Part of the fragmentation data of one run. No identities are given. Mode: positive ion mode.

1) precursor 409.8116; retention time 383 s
++++ [>50%]: 100.1108, 142.0856, 156.1013
+++ [15-50%]: 112.0859, 114.0903, 128.1061, 213.1596, 227.1753, 239.1864, 290.7253, 326.2436, 340.2591, 354.2750
++ [4-15%]: 185.1646, 199.1803, 210.1487, 224.1643, 234.1831, 241.1910, 269.1859, 354.7765, 368.2906

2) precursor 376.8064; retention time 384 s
++++ [>50%]: 100.1108
+++ [15-50%]: 128.1061, 156.1015
++ [4-15%]: 101.1141, 129.1024, 213.1959, 241.1920, 258.2285, 368.2904, 376.8101
+ [<4%]: 141.1128, 220.1677, 276.7097, 283.2022, 326.2433, 333.2525, 369.2911

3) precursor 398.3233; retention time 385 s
++++ [>50%]: 100.1108, 290.7254
+++ [15-50%]: 216.2069, 227.1752, 234.1833, 291.2271, 326.2437, 340.2594, 354.2752, 354.7766
++ [4-15%]: 101.1141, 114.0904, 128.1064, 142.0856, 156.1013, 210.1489, 213.1598, 224.1642, 241.1910, 297.7331, 341.2625, 355.2779

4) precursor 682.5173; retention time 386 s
++++ [>50%]: 100.1108, 340.2596, 354.2752, 467.3591
+++ [15-50%]: 210.1488, 224.1646, 227.1754, 341.2629, 355.2781
++ [4-15%]: 101.1142, 156.1015, 199.1803, 213.1599, 468.3626, 481.3748, 594.4586, 595.4622
+ [<4%]: 128.1064, 142.0852, 185.1651, 228.1783, 482.3781

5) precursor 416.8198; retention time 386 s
++++ [>50%]: 100.1108
+++ [15-50%]: 128.1062, 142.0857, 156.1014, 354.2751
++ [4-15%]: 101.1142, 112.0860, 114.0904, 157.1051, 185.1647, 199.1803, 213.1596, 227.1756, 241.1912, 269.1860, 304.7413, 340.2596, 355.2785, 361.2835, 371.3130
+ [<4%]: 244.2128, 368.2910

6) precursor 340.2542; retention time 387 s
++++ [>50%]: 100.1109
++ [4-15%]: 101.1136, 114.0900, 128.1064, 129.1015, 157.1372, 199.1813, 210.1492, 227.1760, 340.2592
+ [<4%]: 164.1451, 185.1654, 216.1694, 224.1643

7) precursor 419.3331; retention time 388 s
++++ [>50%]: 100.1108
+++ [15-50%]: 128.1061, 156.1014, 340.2595
++ [4-15%]: 101.1142, 112.0859, 142.0856, 185.1648, 199.1806, 213.1597, 224.1643, 227.1757, 241.1910, 244.2133, 269.1859, 283.2018, 313.2601, 341.2626, 354.2752, 361.2832, 371.3128, 419.3363

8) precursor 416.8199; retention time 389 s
++++ [>50%]: 100.1108
+++ [15-50%]: 128.1062, 156.1014, 340.2594, 354.2753
++ [4-15%]: 101.1142, 112.0860, 114.0904, 142.0857, 185.1648, 199.1804, 213.1597, 224.1644, 227.1756, 234.1834, 241.1913, 269.1861, 283.2017, 297.7335, 341.2627, 361.2832, 371.3129

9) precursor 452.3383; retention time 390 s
++++ [>50%]: 142.0856, 326.2438, 327.2467, 340.2596
+++ [15-50%]: 100.1108, 112.0858, 114.0904, 185.1648, 213.1598, 225.1707, 227.1752, 276.7099, 328.2492, 333.2520, 354.2747, 396.8014, 397.3036
++ [4-15%]: 156.1014, 214.1628, 220.1674, 239.1864, 255.1702

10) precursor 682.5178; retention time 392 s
++++ [>50%]: 100.1109, 340.2595, 354.2748, 467.3591
+++ [15-50%]: 199.1804, 210.1483, 227.1755, 341.2621
++ [4-15%]: 101.1143, 142.0854, 156.1010, 224.1646, 355.2783, 468.3626, 594.4575, 595.4612
+ [<4%]: 133.0854, 211.1508, 213.1586, 228.1794, 241.1905, 342.2659

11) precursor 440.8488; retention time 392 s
++++ [>50%]: 100.1109, 142.0854, 276.7098, 326.2443, 333.2516, 340.2590, 396.8019, 436.8445
+++ [15-50%]: 114.0898, 129.1016, 156.1018, 202.1913, 213.1599, 216.2070, 220.1673, 227.1754, 277.2119, 283.7172, 333.7533, 340.7613, 397.3023, 437.3467

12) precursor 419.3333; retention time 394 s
++++ [>50%]: 100.1108
+++ [15-50%]: 128.1061, 142.0856, 156.1013, 340.2593, 354.2750
++ [4-15%]: 101.1142, 112.0859, 114.0903, 185.1647, 199.1804, 213.1596, 227.1754, 234.1832, 239.1866, 241.1913, 269.1861, 297.7333, 341.2629, 361.2831, 368.2907, 419.3360

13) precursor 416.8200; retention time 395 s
++++ [>50%]: 100.1108, 156.1014
+++ [15-50%]: 114.0903, 128.1062, 142.0856, 199.1804, 227.1755, 340.2596, 354.2750
++ [4-15%]: 101.1141, 112.0861, 185.1648, 213.1597, 234.1832, 239.1866, 241.1914, 269.1860, 297.7334, 341.2626, 361.2833, 368.2909, 371.3130

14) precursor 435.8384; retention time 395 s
++++ [>50%]: 100.1107, 435.8412
+++ [15-50%]: 118.0675, 128.1060, 129.1015, 156.1014, 372.2318, 426.8363
++ [4-15%]: 114.0902, 142.0856, 163.0861, 189.0656, 217.1367, 227.1757, 241.1911, 257.1974, 275.2083, 312.2893, 340.2609, 354.2747, 368.2897, 427.3363

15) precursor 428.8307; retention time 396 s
++++ [>50%]: 100.1108, 428.8337
+++ [15-50%]: 128.1062, 129.1015, 156.1012, 275.2076
++ [4-15%]: 101.1121, 118.0672, 128.0812, 130.0858, 142.0858, 147.1120, 188.0702, 199.1807, 227.1753, 243.1815, 257.1968, 312.2893, 354.2751, 368.2915, 419.8278, 420.3276

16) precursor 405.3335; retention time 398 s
++++ [>50%]: 100.1108
+++ [15-50%]: 128.1062, 129.1017, 156.1014, 216.2070, 234.1835, 297.7335, 298.2350, 340.2585, 354.2751, 361.2834
++ [4-15%]: 101.1137, 114.0903, 142.0856, 199.1809, 210.1485, 224.1645, 227.1758, 241.1909, 250.1438, 361.7846, 368.2913

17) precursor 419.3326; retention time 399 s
++++ [>50%]: 100.1108, 128.1062, 156.1013
+++ [15-50%]: 112.0859, 114.0904, 142.0856, 185.1646, 199.1803, 213.1596, 227.1753, 297.7332, 326.2436, 340.2592, 354.2749, 368.2906, 419.3358
++ [4-15%]: 224.1643, 239.1864, 241.1914, 283.2018, 361.2828, 385.3282

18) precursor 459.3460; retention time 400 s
++++ [>50%]: 100.1108, 142.0856, 326.2437, 340.2594
+++ [15-50%]: 112.0859, 114.0904, 156.1015, 185.1648, 213.1596, 225.1707, 227.1755, 239.1865, 283.7176, 341.2624, 347.2673, 354.2749, 403.8095, 404.3109
++ [4-15%]: 128.1063, 210.1488, 269.1859, 453.3436

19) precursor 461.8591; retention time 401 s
++++ [>50%]: 100.1109, 142.0856, 326.2437, 340.2594
+++ [15-50%]: 112.0860, 114.0904, 156.1015, 185.1647, 213.1596, 227.1754, 239.1867, 283.7176, 341.2627, 347.2678, 354.2750, 403.8092
++ [4-15%]: 210.1486, 225.1707, 255.1702, 269.1860, 404.3106, 453.3438

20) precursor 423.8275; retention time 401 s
++++ [>50%]: 100.1108
+++ [15-50%]: 128.1062, 156.1013, 354.2751
++ [4-15%]: 101.1143, 112.0860, 114.0904, 142.0856, 199.1805, 224.1644, 227.1756, 239.1868, 241.1913, 304.7415, 355.2784, 368.2911
+ [<4%]: 157.1049, 269.1864, 283.2018, 340.2598, 368.7928, 371.3128

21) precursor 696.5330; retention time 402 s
++++ [>50%]: 100.1108, 354.2746
+++ [15-50%]: 224.1642, 227.1753, 355.2780, 481.3743
++ [4-15%]: 101.1143, 156.1012, 199.1804, 368.2909, 482.3777, 608.4732
+ [<4%]: 128.1060, 225.1676, 356.2813, 609.4758

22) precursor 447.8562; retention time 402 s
++++ [>50%]: 142.0856, 213.1595, 340.2597
+++ [15-50%]: 100.1108, 114.0903, 216.2068, 227.1754, 283.7176, 326.2437, 340.7613, 347.2675, 403.8094, 404.3108
++ [4-15%]: 156.1015, 185.1647, 202.1913, 214.1628, 220.1681, 284.2195, 290.7260, 341.2631, 347.7694

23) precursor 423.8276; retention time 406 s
++++ [>50%]: 100.1108, 156.1013
+++ [15-50%]: 128.1062, 340.2592, 354.2749
++ [4-15%]: 101.1142, 112.0860, 142.0856, 157.1049, 185.1647, 199.1804, 213.1596, 224.1644, 227.1754, 239.1865, 241.1915, 283.2016, 304.7411, 355.2782, 368.2907, 382.3065, 385.3284

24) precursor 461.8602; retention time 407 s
++++ [>50%]: 100.1108, 340.2593
+++ [15-50%]: 142.0856, 156.1014, 227.1751, 326.2436, 354.2751
++ [4-15%]: 112.0859, 114.0903, 128.1061, 185.1644, 199.1803, 210.1489, 213.1598, 225.1711, 235.1805, 241.1910, 290.7255, 341.2625, 368.2906, 410.8176, 453.3435

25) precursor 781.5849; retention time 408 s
++++ [>50%]: 326.2436, 340.2595, 453.3430
+++ [15-50%]: 100.1108, 210.1486, 213.1594, 327.2469, 341.2624, 354.2748, 467.3586, 580.4421
++ [4-15%]: 142.0856, 185.1644, 196.1331, 199.1807, 224.1644, 227.1753, 355.2783, 454.3468, 468.3618, 581.4455, 693.5261

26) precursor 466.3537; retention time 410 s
++++ [>50%]: 100.1108, 142.0857, 340.2593, 354.2750
+++ [15-50%]: 112.0859, 114.0904, 128.1062, 156.1014, 185.1647, 213.1596, 227.1753, 239.1866, 269.1860, 283.7176, 290.7254, 326.2439, 341.2624, 347.2675, 368.2906, 410.8171, 411.3189
++ [4-15%]: 210.1487

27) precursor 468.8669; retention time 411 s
++++ [>50%]: 100.1108, 142.0856, 326.2437, 340.2595, 354.2751
+++ [15-50%]: 112.0860, 114.0903, 128.1062, 156.1015, 185.1648, 213.1597, 227.1753, 239.1867, 269.1860, 283.7173, 290.7255, 341.2627, 347.2679, 410.8173, 411.3191
++ [4-15%]: 210.1487, 368.2906

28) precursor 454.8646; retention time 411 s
++++ [>50%]: 100.1108, 227.1754, 290.7256, 340.2592, 347.2678, 354.2752, 410.8174
+++ [15-50%]: 142.0858, 156.1013, 202.1911, 210.1483, 216.2072, 234.1835, 283.7175, 284.2189, 291.2267, 326.2440, 347.7691, 354.7769, 411.3190, 453.3437
++ [4-15%]: 114.0903

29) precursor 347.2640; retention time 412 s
++++ [>50%]: 220.1676, 326.2434
+++ [15-50%]: 100.1105, 114.0904, 121.0639, 129.1018, 150.1297, 185.1658, 196.1329, 213.1590, 251.1757, 276.7099, 327.2469
++ [4-15%]: 109.1000, 138.0914, 142.0854, 197.1356, 227.1753, 252.1809, 277.2137, 283.7200, 340.2594

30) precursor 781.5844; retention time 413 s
++++ [>50%]: 326.2438, 340.2595
+++ [15-50%]: 100.1109, 210.1487, 341.2625, 439.3279, 453.3435, 467.3593
++ [4-15%]: 142.0857, 185.1649, 196.1331, 199.1802, 213.1597, 227.1755, 327.2477, 354.2748, 440.3311, 454.3466, 468.3617, 566.4271, 580.4427, 693.5261

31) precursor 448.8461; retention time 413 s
++++ [>50%]: 100.1108, 156.1016, 340.2600
+++ [15-50%]: 128.1064, 129.1015, 142.0857, 159.0923, 213.1594, 227.1755, 283.7188, 354.2751, 447.2120, 448.8492
++ [4-15%]: 114.0905, 185.1624, 199.1796, 291.1487, 308.1752, 326.2431, 347.2670, 403.8089, 445.3071

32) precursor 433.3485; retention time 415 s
++++ [>50%]: 100.1108
+++ [15-50%]: 128.1062, 156.1014, 354.2749
++ [4-15%]: 101.1140, 199.1806, 227.1755, 283.2018, 320.2675, 368.2905, 385.3287, 433.3516
+ [<4%]: 112.0859, 157.1049, 224.1645, 239.1865, 241.1916, 258.2289, 311.7489, 355.2783, 375.2988, 382.3063

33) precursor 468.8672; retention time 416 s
++++ [>50%]: 100.1108, 142.0857, 326.2437, 340.2592
+++ [15-50%]: 112.0859, 114.0903, 128.1064, 156.1015, 185.1649, 213.1599, 227.1754, 347.2675, 354.2750, 410.8171
++ [4-15%]: 199.1805, 239.1865, 241.1911, 269.1856, 283.7177, 290.7249, 341.2622, 467.3594

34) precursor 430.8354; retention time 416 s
++++ [>50%]: 100.1108
+++ [15-50%]: 128.1060, 156.1013, 354.2751
++ [4-15%]: 101.1142, 199.1804, 227.1752, 283.2019, 368.2910, 385.3281
+ [<4%]: 112.0860, 142.0856, 157.1050, 213.1960, 224.1643, 241.1917, 258.2289, 311.7488, 320.2681, 355.2780, 375.2987, 382.3065

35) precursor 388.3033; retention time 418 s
++++ [>50%]: 100.1108, 283.7174, 347.2674
+++ [15-50%]: 216.1702, 227.1752, 284.2190, 326.2437, 347.7688, 388.3054
++ [4-15%]: 129.1017, 142.0860, 210.1485, 284.7205, 327.2470, 340.2594, 348.2703, 385.2929
+ [<4%]: 101.1141, 196.1329, 213.1596, 217.1735, 290.7254

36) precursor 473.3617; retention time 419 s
++++ [>50%]: 100.1108, 156.1013, 340.2592
+++ [15-50%]: 112.0858, 128.1062, 142.0857, 213.1597, 227.1753, 326.2436, 354.2751, 368.2908, 417.8249
++ [4-15%]: 114.0903, 185.1647, 225.1703, 239.1866, 269.1861, 290.7254, 297.7332, 341.2623, 361.2830, 418.3264

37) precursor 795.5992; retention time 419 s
++++ [>50%]: 100.1110, 340.2594, 354.2755, 413.1822, 467.3593, 512.2505
+++ [15-50%]: 130.0644, 159.0916, 210.1490, 227.1755, 270.1235, 296.1245, 312.1348, 341.2628, 355.2781, 414.1850, 431.1924, 468.3632, 513.2532, 530.2611, 594.4588
++ [4-15%]: 224.1645

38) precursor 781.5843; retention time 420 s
++++ [>50%]: 340.2593, 453.3435
+++ [15-50%]: 227.1754, 326.2435, 341.2626, 566.4263
++ [4-15%]: 142.0852, 196.1327, 199.1803, 210.1487, 213.1595, 327.2468, 454.3464, 567.4312, 693.5267, 777.7718
+ [<4%]: 100.1111, 114.0902, 185.1641, 342.2647, 777.4373, 778.1081

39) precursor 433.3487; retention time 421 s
++++ [>50%]: 100.1108, 156.1014, 354.2752
+++ [15-50%]: 128.1061, 199.1805, 227.1754, 433.3519
++ [4-15%]: 101.1141, 157.1048, 224.1644, 241.1917, 258.2288, 283.2019, 320.2681, 355.2783, 368.2911, 382.3065, 385.3283
+ [<4%]: 129.1092, 141.1128, 213.1962, 320.7695

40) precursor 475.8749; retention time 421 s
++++ [>50%]: 100.1108, 340.2593, 354.2751
+++ [15-50%]: 128.1061, 142.0856, 156.1013, 227.1754, 368.2905, 417.8252
++ [4-15%]: 112.0859, 114.0904, 185.1647, 199.1802, 213.1596, 239.1867, 241.1910, 269.1860, 290.7254, 326.2435, 341.2624, 355.2783, 418.3264

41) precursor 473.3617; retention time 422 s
++++ [>50%]: 100.1109, 340.2594, 354.2751
+++ [15-50%]: 114.0905, 128.1063, 142.0856, 156.1014, 227.1754, 290.7254, 368.2908, 417.8251
++ [4-15%]: 112.0860, 185.1647, 199.1805, 213.1595, 239.1867, 241.1911, 269.1862, 326.2437, 341.2626, 354.7767, 418.3266

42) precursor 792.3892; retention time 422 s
++++ [>50%]: 413.1818, 512.2500
+++ [15-50%]: 100.1108, 130.0644, 159.0918, 296.1244, 312.1345, 340.2593, 354.2750, 414.1846, 431.1922, 467.3585, 513.2529, 530.2605
++ [4-15%]: 144.0652, 210.1488, 227.1752, 270.1237, 330.1449, 453.3433, 481.3745, 594.4582

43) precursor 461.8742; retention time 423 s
++++ [>50%]: 100.1108, 354.2752, 417.8259
+++ [15-50%]: 156.1014, 216.2068, 227.1754, 234.1835, 290.7253, 297.7333, 340.2597, 354.7768, 418.3264
++ [4-15%]: 102.0663, 128.1065, 133.0853, 142.0856, 241.1913, 291.2270, 355.2787, 361.2837, 368.2904, 447.2129

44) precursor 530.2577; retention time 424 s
++++ [>50%]: 142.0854, 185.1283, 298.2126
+++ [15-50%]: 100.1111, 114.0900, 156.1022, 157.1334, 196.1321, 299.2148, 411.2974
++ [4-15%]: 102.0658, 124.0795, 128.1061, 129.1021, 130.0649, 133.0855, 159.0920, 213.1588, 326.2440, 340.2590, 354.2751, 456.8509

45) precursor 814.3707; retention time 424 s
++++ [>50%]: 814.3730
+++ [15-50%]: 133.0852, 144.0763, 166.0906, 340.2575
++ [4-15%]: 100.1104, 102.0669, 129.1004, 156.1015, 159.0912, 177.1121, 188.1029, 210.1497, 326.2443, 354.2761, 358.2143, 413.1826, 467.3585, 512.2502, 637.3351, 683.3360, 812.4525

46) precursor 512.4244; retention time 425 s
++++ [>50%]: 100.1108, 142.0854
+++ [15-50%]: 114.0902, 128.1066, 156.1015, 185.1652, 210.1483, 213.1591, 227.1758, 326.2434, 340.2592, 354.2752
++ [4-15%]: 112.0856, 129.1022, 133.0850, 143.0890, 196.1345, 199.1805, 225.1703, 241.1916, 453.3438, 467.3603

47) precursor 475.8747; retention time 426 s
++++ [>50%]: 100.1108, 340.2591, 354.2747
+++ [15-50%]: 114.0904, 128.1062, 142.0855, 156.1014, 213.1597, 227.1754, 326.2437
++ [4-15%]: 112.0859, 185.1647, 199.1804, 239.1864, 241.1907, 269.1860, 290.7256, 341.2621, 355.2778, 368.2910, 417.8249, 475.8777

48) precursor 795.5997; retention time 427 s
++++ [>50%]: 326.2437, 340.2592
+++ [15-50%]: 100.1108, 210.1486, 213.1595, 224.1643, 327.2467, 341.2624, 354.2749, 453.3432, 467.3586, 580.4424
++ [4-15%]: 156.1012, 185.1647, 199.1805, 227.1753, 355.2787, 454.3467, 468.3619, 581.4453, 707.5417
+ [<4%]: 241.1910

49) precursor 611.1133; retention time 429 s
++++ [>50%]: 133.0853, 177.1121
+++ [15-50%]: 102.0660, 124.0799, 146.0932, 155.0983, 168.1065, 199.1258, 221.1388, 243.1517, 265.1647
++ [4-15%]: 131.0695, 134.0882, 144.0768, 166.0896, 178.1162, 190.1203, 279.8382, 326.2420, 353.2183, 354.2738, 574.9447

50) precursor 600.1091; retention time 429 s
++++ [>50%]: 326.2437
+++ [15-50%]: 327.2469, 439.3279
++ [4-15%]: 133.0857, 340.2597, 354.2756, 440.3317, 467.3579
+ [<4%]: 102.0661, 124.0793, 177.1120, 213.1607

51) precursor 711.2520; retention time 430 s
++++ [>50%]: 647.2579
+++ [15-50%]: 100.1103, 133.0849, 340.2588, 648.2599, 711.2559
++ [4-15%]: 102.0662, 124.0791, 159.0924, 177.1123, 210.1480, 285.1237, 326.2434, 341.2607, 354.2751, 364.1290, 378.1817, 453.3459, 467.3591, 550.2077, 574.9473, 649.2608

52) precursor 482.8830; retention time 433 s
++++ [>50%]: 100.1108
+++ [15-50%]: 128.1063, 142.0857, 156.1015, 227.1755, 340.2594, 354.2751, 361.2831, 368.2910, 424.8333
++ [4-15%]: 112.0859, 114.0902, 199.1807, 224.1641, 239.1866, 241.1911, 283.2015, 297.7334, 326.2437, 355.2783, 425.3348, 482.8865

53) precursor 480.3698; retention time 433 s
++++ [>50%]: 100.1108
+++ [15-50%]: 128.1063, 142.0858, 156.1014, 227.1754, 340.2592, 354.2748, 361.2831, 368.2907, 424.8329
++ [4-15%]: 112.0857, 114.0905, 199.1804, 224.1646, 239.1868, 241.1910, 283.2017, 297.7334, 326.2439, 355.2781, 361.7846, 425.3347

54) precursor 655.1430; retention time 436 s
++++ [>50%]: 133.0849, 177.1119, 326.2434
+++ [15-50%]: 102.0662, 124.0799, 146.0933, 155.0988, 159.0922, 168.1071, 199.1253, 221.1377, 243.1512, 327.2454, 340.2588, 439.3272
++ [4-15%]: 134.0886, 144.0766, 188.1030, 265.1652, 276.1549, 440.3287, 552.4131

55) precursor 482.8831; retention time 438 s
++++ [>50%]: 100.1108, 340.2595
+++ [15-50%]: 128.1062, 142.0858, 156.1015, 227.1754, 354.2750
++ [4-15%]: 101.1142, 114.0904, 185.1649, 199.1802, 213.1600, 224.1645, 241.1912, 269.1859, 283.2016, 326.2438, 341.2629, 355.2785, 361.2835, 368.2910, 482.8857

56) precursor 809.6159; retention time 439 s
++++ [>50%]: 100.1109, 340.2594, 354.2751, 467.3589
+++ [15-50%]: 224.1645, 341.2628, 594.4578
++ [4-15%]: 156.1015, 199.1809, 210.1488, 213.1600, 227.1753, 355.2782, 368.2909, 468.3625, 481.3746, 595.4607, 721.5562
+ [<4%]: 101.1141, 185.1646, 225.1678, 241.1912

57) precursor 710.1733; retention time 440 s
++++ [>50%]: 133.0850
+++ [15-50%]: 102.0659, 124.0797, 144.0768, 146.0931, 155.0989, 168.1063, 177.1121, 199.1246, 221.1386, 243.1510, 326.2445, 340.2595, 439.3288
++ [4-15%]: 134.0898, 166.0906, 188.1036, 190.1201, 210.1158, 254.1430, 265.1640, 327.2479

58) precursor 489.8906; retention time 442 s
++++ [>50%]: 100.1109, 354.2751
+++ [15-50%]: 128.1063, 156.1015, 340.2596, 368.2912
++ [4-15%]: 101.1140, 112.0860, 199.1807, 224.1647, 227.1757, 239.1867, 241.1912, 283.2019, 304.7413, 355.2784, 368.7929, 382.3066, 431.8412, 432.3426, 481.3751, 489.8942

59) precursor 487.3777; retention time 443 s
++++ [>50%]: 100.1108
+++ [15-50%]: 128.1062, 156.1014, 340.2594, 354.2750, 368.2912
++ [4-15%]: 101.1141, 112.0860, 142.0859, 199.1804, 224.1644, 227.1750, 239.1865, 241.1911, 283.2018, 304.7414, 355.2784, 368.7928, 382.3066, 431.8411, 432.3431, 481.3755

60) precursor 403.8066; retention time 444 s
++++ [>50%]: 100.1109
+++ [15-50%]: 216.1708, 234.1831, 241.1912, 297.7333, 298.2350, 340.2593, 354.2750, 361.2832, 361.7849
++ [4-15%]: 101.1142, 128.1062, 156.1015, 210.1489, 224.1646, 227.1752, 355.2780
+ [<4%]: 142.0856, 164.1446, 199.1802, 298.7361, 341.2624

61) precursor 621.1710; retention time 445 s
++++ [>50%]: 133.0851, 177.1120
+++ [15-50%]: 102.0663, 124.0796, 144.0767, 146.0928, 155.0984, 166.0903, 168.1064, 199.1253, 221.1384, 243.1516
++ [4-15%]: 117.0904, 131.0696, 134.0886, 178.1147, 188.1037, 190.1199, 210.1174, 232.1276, 254.1427, 265.1637

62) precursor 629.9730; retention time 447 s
++++ [>50%]: 133.0852, 177.1124
+++ [15-50%]: 102.0662, 124.0801, 144.0766, 146.0932, 155.0982, 166.0904, 168.1072, 188.1031, 199.1246, 221.1386, 265.1645
++ [4-15%]: 117.0906, 131.0697, 190.1208, 210.1158, 212.1330, 232.1290, 243.1514, 254.1424, 309.1884

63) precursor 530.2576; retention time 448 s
++++ [>50%]: 100.1108
+++ [15-50%]: 102.0663, 133.0853, 156.1012, 340.2599, 354.2750
++ [4-15%]: 101.1145, 114.0907, 124.0802, 128.1069, 130.0641, 142.0857, 177.1127, 185.1648, 199.1806, 210.1488, 213.1592, 224.1643, 227.1753, 355.2780, 368.2892, 467.3596

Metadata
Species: Photorhabdus or Xenorhabdus
Instrument: impact
Study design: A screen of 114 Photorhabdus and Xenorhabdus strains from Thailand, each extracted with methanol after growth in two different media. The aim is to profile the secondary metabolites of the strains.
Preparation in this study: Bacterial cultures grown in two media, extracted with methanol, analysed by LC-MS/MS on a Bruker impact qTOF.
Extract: methanol
Method: Bruker impact qTOF LC-MS/MS
Material: bacterial culture extract
Data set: PhotoXeno Thai screen
